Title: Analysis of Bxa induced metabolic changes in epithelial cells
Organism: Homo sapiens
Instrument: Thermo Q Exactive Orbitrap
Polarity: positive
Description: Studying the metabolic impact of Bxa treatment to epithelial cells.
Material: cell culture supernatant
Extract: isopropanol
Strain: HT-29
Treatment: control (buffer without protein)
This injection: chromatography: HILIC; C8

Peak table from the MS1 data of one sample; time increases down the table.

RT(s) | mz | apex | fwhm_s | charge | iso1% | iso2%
96 | 518.260 | 8.0e4 | 4 | 1 | 24 | -
96 | 422.186 | 4.3e4 | 4 | - | - | -
96 | 528.223 | 3.8e4 | 4 | 1 | 33 | -
96 | 474.234 | 2.6e4 | 5 | - | - | -
96 | 261.106 | 2.2e4 | 4 | - | - | -
97 | 402.213 | 7.8e4 | 4 | 1 | 20 | -
97 | 116.053 | 2.5e4 | 6 | - | - | -
97 | 576.302 | 2.2e4 | 4 | - | - | -
97 | 265.144 | 2.1e4 | 6 | - | - | -
97 | 315.123 | 1.7e5 | 3 | 1 | 16 | -
97 | 332.150 | 7.3e4 | 3 | 1 | 21 | -
97 | 669.205 | 6.7e4 | 2 | 1 | 36 | -
97 | 514.192 | 3.2e4 | 3 | - | - | -
97 | 428.998 | 2.8e4 | 3 | - | - | -
97 | 425.145 | 2.4e4 | 3 | - | - | -
97 | 734.277 | 1.2e5 | 3 | 1 | 41 | -
97 | 531.130 | 5.1e4 | 3 | 1 | 38 | -
97 | 686.266 | 4.8e4 | 4 | 1 | 39 | -
97 | 650.281 | 2.0e4 | 3 | 1 | 47 | -
98 | 502.265 | 1.6e5 | 6 | 1 | 23 | -
98 | 386.210 | 8.2e4 | 7 | 1 | 25 | -
98 | 297.243 | 4.2e4 | 7 | - | - | -
98 | 597.218 | 3.5e4 | 3 | 1 | 34 | -
98 | 270.279 | 2.8e4 | 3 | - | - | -
98 | 562.286 | 2.7e4 | 4 | - | - | -
98 | 485.239 | 2.5e4 | 4 | - | - | -
98 | 600.245 | 2.3e4 | 3 | - | - | -
98 | 574.265 | 2.0e4 | 3 | - | - | -
98 | 548.157 | 2.0e4 | 3 | - | - | -
98 | 338.212 | 5.5e4 | 3 | 1 | 29 | -
98 | 295.227 | 3.6e4 | 8 | - | - | -
98 | 542.224 | 2.4e4 | 3 | - | - | -
98 | 281.081 | 2.0e4 | 4 | - | - | -
98 | 452.228 | 1.0e5 | 3 | 1 | 26 | -
98 | 435.201 | 7.3e4 | 4 | 1 | 30 | -
98 | 553.187 | 3.1e4 | 5 | - | - | -
98 | 492.223 | 3.0e4 | 3 | - | - | -
98 | 507.200 | 2.5e4 | 3 | - | - | -
98 | 361.238 | 2.1e4 | 4 | - | - | -
99 | 620.365 | 9.7e4 | 2 | 1 | 33 | -
99 | 324.196 | 6.3e4 | 3 | - | - | -
99 | 336.196 | 5.9e4 | 3 | 1 | 30 | -
99 | 625.320 | 4.2e4 | 3 | 1 | 41 | -
99 | 313.238 | 3.9e4 | 6 | - | - | -
99 | 458.275 | 3.8e4 | 5 | - | - | -
99 | 351.180 | 2.0e4 | 3 | - | - | -
99 | 354.207 | 8.1e4 | 4 | 1 | 30 | -
99 | 378.213 | 4.8e4 | 11 | - | - | -
99 | 267.196 | 3.1e4 | 7 | - | - | -
99 | 330.264 | 2.6e4 | 5 | - | - | -
99 | 257.129 | 2.3e4 | 3 | - | - | -
99 | 322.180 | 9.8e4 | 3 | 1 | 28 | -
99 | 408.223 | 3.7e4 | 8 | - | - | -
99 | 606.349 | 3.4e4 | 3 | 1 | 39 | -
99 | 544.218 | 2.6e4 | 4 | - | - | -
99 | 289.195 | 2.6e4 | 4 | - | - | -
99 | 311.185 | 2.4e4 | 8 | - | - | -
99 | 311.222 | 2.1e4 | 8 | - | - | -
99 | 272.186 | 2.0e4 | 6 | - | - | -
100 | 219.196 | 1.3e5 | 3 | 1 | 13 | -
100 | 478.205 | 8.9e4 | 3 | 1 | 29 | -
100 | 203.091 | 8.2e4 | 3 | - | - | -
100 | 255.196 | 4.4e4 | 6 | - | - | -
100 | 466.176 | 3.8e4 | 3 | - | - | -
100 | 236.222 | 3.6e4 | 3 | - | - | -
100 | 527.194 | 3.3e4 | 3 | - | - | -
100 | 507.222 | 2.8e4 | 4 | - | - | -
100 | 470.260 | 2.2e4 | 7 | - | - | -
100 | 340.191 | 2.1e4 | 3 | - | - | -
100 | 611.305 | 2.0e4 | 2 | - | - | -
100 | 550.270 | 1.1e5 | 3 | 1 | 27 | -
100 | 472.266 | 9.3e4 | 3 | 1 | 19 | 21
100 | 322.186 | 6.3e4 | 6 | - | - | -
100 | 157.050 | 5.0e4 | 4 | - | - | -
100 | 294.155 | 3.1e4 | 3 | - | - | -
100 | 339.192 | 2.0e4 | 3 | - | - | -
101 | 578.318 | 1.0e5 | 5 | 1 | 31 | -
101 | 455.239 | 8.4e4 | 3 | 1 | 32 | -
101 | 299.112 | 4.8e4 | 2 | - | - | -
101 | 302.196 | 4.1e4 | 7 | - | - | -
101 | 648.630 | 3.7e4 | 3 | 1 | 43 | -
101 | 255.159 | 3.7e4 | 10 | - | - | -
101 | 650.645 | 3.6e4 | 4 | 1 | 49 | -
101 | 416.192 | 2.9e4 | 3 | - | - | -
101 | 285.206 | 2.8e4 | 7 | - | - | -
101 | 477.221 | 2.5e4 | 3 | - | - | -
101 | 325.201 | 2.4e4 | 13 | - | - | -
101 | 227.091 | 2.2e4 | 4 | - | - | -
101 | 283.191 | 2.1e4 | 8 | - | - | -
101 | 402.249 | 2.1e4 | 8 | - | - | -
101 | 334.186 | 9.3e4 | 7 | 1 | 16 | -
101 | 362.218 | 6.2e4 | 8 | - | - | -
101 | 371.134 | 5.6e4 | 3 | 1 | 20 | -
101 | 460.182 | 4.2e4 | 3 | - | - | -
101 | 622.614 | 3.5e4 | 3 | 1 | 46 | -
101 | 353.123 | 3.5e4 | 3 | - | - | -
101 | 680.267 | 2.9e4 | 4 | - | - | -
101 | 466.265 | 2.6e4 | 5 | - | - | -
101 | 296.165 | 2.1e4 | 4 | - | - | -
101 | 393.116 | 5.7e4 | 4 | - | - | -
101 | 147.080 | 4.0e4 | 3 | - | - | -
101 | 454.265 | 3.1e4 | 7 | - | - | -
101 | 334.223 | 2.3e4 | 4 | - | - | -
101 | 304.212 | 2.1e4 | 6 | - | - | -
101 | 241.180 | 1.9e4 | 6 | - | - | -
102 | 265.104 | 1.0e5 | 3 | - | - | -
102 | 369.183 | 6.3e4 | 3 | 1 | 24 | -
102 | 211.109 | 5.9e4 | 3 | - | - | -
102 | 98.984 | 4.3e4 | 3 | - | - | -
102 | 253.180 | 3.8e4 | 8 | - | - | -
102 | 271.191 | 3.6e4 | 4 | - | - | -
102 | 288.181 | 3.5e4 | 5 | - | - | -
102 | 376.197 | 3.4e4 | 7 | - | - | -
102 | 410.239 | 2.8e4 | 4 | - | - | -
102 | 529.205 | 2.8e4 | 3 | - | - | -
102 | 272.201 | 2.4e4 | 3 | - | - | -
102 | 288.217 | 2.0e4 | 4 | - | - | -
102 | 358.223 | 2.0e4 | 8 | - | - | -
102 | 418.244 | 6.9e4 | 5 | 1 | 22 | -
102 | 113.060 | 5.7e4 | 7 | - | - | -
102 | 99.044 | 5.0e4 | 9 | - | - | -
102 | 448.255 | 4.0e4 | 8 | - | - | -
102 | 390.213 | 3.7e4 | 7 | - | - | -
102 | 111.080 | 3.5e4 | 11 | - | - | -
102 | 157.086 | 3.4e4 | 8 | - | - | -
102 | 156.138 | 3.1e4 | 4 | - | - | -
102 | 325.274 | 3.0e4 | 3 | - | - | -
102 | 239.164 | 2.6e4 | 9 | - | - | -
102 | 243.159 | 2.4e4 | 4 | - | - | -
102 | 452.250 | 2.3e4 | 10 | - | - | -
102 | 406.208 | 2.2e4 | 9 | - | - | -
102 | 155.047 | 2.0e4 | 3 | - | - | -
102 | 295.191 | 1.9e4 | 11 | - | - | -
102 | 560.234 | 6.7e4 | 3 | 1 | 26 | -
102 | 380.228 | 6.6e4 | 5 | - | - | -
102 | 396.223 | 4.0e4 | 6 | - | - | -
102 | 434.239 | 3.9e4 | 8 | - | - | -
102 | 304.176 | 3.9e4 | 9 | - | - | -
102 | 346.223 | 3.6e4 | 8 | - | - | -
102 | 195.138 | 3.5e4 | 6 | - | - | -
102 | 306.191 | 3.4e4 | 5 | - | - | -
102 | 432.260 | 3.2e4 | 7 | - | - | -
102 | 406.244 | 3.2e4 | 8 | - | - | -
102 | 301.165 | 2.9e4 | 5 | - | - | -
102 | 371.199 | 2.9e4 | 3 | - | - | -
102 | 488.271 | 2.8e4 | 4 | - | - | -
102 | 360.238 | 2.7e4 | 7 | - | - | -
102 | 302.115 | 2.7e4 | 2 | - | - | -
102 | 476.286 | 2.2e4 | 8 | - | - | -
102 | 494.297 | 2.2e4 | 8 | - | - | -
102 | 390.249 | 2.1e4 | 7 | - | - | -
102 | 394.244 | 2.1e4 | 7 | - | - | -
102 | 478.265 | 2.1e4 | 8 | - | - | -
102 | 344.243 | 2.0e4 | 7 | - | - | -
102 | 223.169 | 2.0e4 | 6 | - | - | -
103 | 318.191 | 1.6e5 | 4 | 1 | 13 | -
103 | 274.084 | 1.4e5 | 3 | 1 | 11 | -
103 | 257.057 | 1.3e5 | 3 | 1 | 10 | -
103 | 414.234 | 6.1e4 | 4 | - | - | -
103 | 336.202 | 4.5e4 | 4 | - | - | -
103 | 622.344 | 4.1e4 | 4 | 1 | 29 | -
103 | 374.218 | 3.7e4 | 6 | - | - | -
103 | 360.202 | 3.4e4 | 7 | - | - | -
103 | 565.190 | 3.3e4 | 4 | - | - | -
103 | 258.170 | 3.2e4 | 3 | - | - | -
103 | 241.143 | 2.9e4 | 7 | - | - | -
103 | 404.228 | 2.9e4 | 8 | - | - | -
103 | 315.134 | 2.8e4 | 4 | - | - | -
103 | 299.185 | 2.7e4 | 5 | - | - | -
103 | 346.186 | 2.6e4 | 10 | - | - | -
103 | 159.080 | 2.4e4 | 3 | - | - | -
103 | 434.275 | 2.3e4 | 6 | - | - | -
103 | 344.207 | 2.1e4 | 6 | - | - | -
103 | 543.208 | 2.1e4 | 3 | - | - | -
103 | 408.260 | 1.9e4 | 5 | - | - | -
103 | 97.065 | 5.7e4 | 16 | - | - | -
103 | 332.171 | 4.6e4 | 4 | - | - | -
103 | 420.223 | 2.9e4 | 7 | - | - | -
103 | 213.149 | 2.6e4 | 5 | - | - | -
103 | 171.102 | 2.5e4 | 10 | - | - | -
103 | 302.160 | 2.5e4 | 5 | - | - | -
103 | 419.189 | 2.5e4 | 4 | - | - | -
103 | 362.181 | 2.3e4 | 7 | - | - | -
103 | 431.228 | 2.2e4 | 4 | - | - | -
103 | 492.281 | 2.2e4 | 8 | - | - | -
103 | 330.191 | 2.1e4 | 8 | - | - | -
103 | 229.143 | 2.0e4 | 6 | - | - | -
103 | 279.039 | 2.0e4 | 3 | - | - | -
103 | 115.075 | 1.9e5 | 3 | - | - | -
103 | 413.230 | 8.5e4 | 3 | - | - | -
103 | 340.197 | 4.9e4 | 3 | - | - | -
103 | 420.260 | 3.7e4 | 8 | - | - | -
103 | 426.234 | 3.2e4 | 3 | - | - | -
103 | 276.144 | 3.0e4 | 3 | - | - | -
103 | 331.175 | 3.0e4 | 3 | - | - | -
103 | 137.096 | 2.9e4 | 16 | - | - | -
103 | 404.265 | 2.5e4 | 7 | - | - | -
103 | 262.165 | 2.5e4 | 3 | - | - | -
103 | 269.211 | 2.4e4 | 9 | - | - | -
103 | 316.176 | 2.3e4 | 11 | - | - | -
